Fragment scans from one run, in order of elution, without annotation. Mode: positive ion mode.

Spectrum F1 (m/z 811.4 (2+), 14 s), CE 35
Mass	relative abundance
666.6	12
680.1	63
722.8	17
736.3	62
737.0	100
788.2	21
793.5	13
1065.6	10
1164.5	18
1165.6	16

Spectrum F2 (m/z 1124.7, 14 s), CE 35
Mass	relative abundance
864.5	2
994.6	4
995.6	7
1038.6	4
1065.8	65
1066.7	100
1095.8	2
1096.8	4
1105.7	11
1106.7	29

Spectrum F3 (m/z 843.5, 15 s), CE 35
Mass	relative abundance
470.5	100
696.6	94
750.5	98

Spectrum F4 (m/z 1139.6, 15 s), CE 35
Mass	relative abundance
1010.6	4
1053.7	3
1081.6	100
1082.7	3
1111.9	2
1121.6	45

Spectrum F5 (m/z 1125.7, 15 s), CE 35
Mass	relative abundance
995.6	7
996.5	6
1039.7	3
1066.1	22
1066.8	73
1067.7	100
1096.7	4
1097.8	5
1106.7	24
1107.7	31

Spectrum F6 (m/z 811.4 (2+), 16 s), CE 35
Mass	relative abundance
666.1	12
680.2	48
681.0	15
723.3	11
736.7	100
737.6	24
788.3	18
1065.4	8
1164.6	14
1165.6	15

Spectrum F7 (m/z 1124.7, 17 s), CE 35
Mass	relative abundance
863.5	3
994.6	8
995.7	6
1037.7	3
1038.7	4
1065.7	100
1066.6	96
1095.7	4
1105.7	21
1106.7	27

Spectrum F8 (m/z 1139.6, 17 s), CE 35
Mass	relative abundance
1010.6	4
1053.5	3
1081.6	100
1082.6	3
1111.7	3
1121.6	33

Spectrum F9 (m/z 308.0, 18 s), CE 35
Mass	relative abundance
175.0	8
180.1	2
202.0	31
208.1	9
209.2	8
238.0	3
244.0	89
245.1	11
266.0	56
280.0	100

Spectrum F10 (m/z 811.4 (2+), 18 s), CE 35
Mass	relative abundance
666.2	13
679.8	26
680.5	35
722.7	13
736.7	100
737.5	16
787.9	9
788.6	14
1164.5	16
1165.6	11

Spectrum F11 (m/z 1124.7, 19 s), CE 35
Mass	relative abundance
863.7	2
994.6	4
995.6	6
1037.7	3
1038.6	3
1065.7	62
1066.6	100
1096.7	4
1105.8	16
1106.7	22

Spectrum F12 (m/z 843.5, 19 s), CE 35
Mass	relative abundance
605.9	100
682.2	73
695.6	64
715.7	26
755.6	62

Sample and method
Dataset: Comparison of leaf metabolites among spinach varieties 2
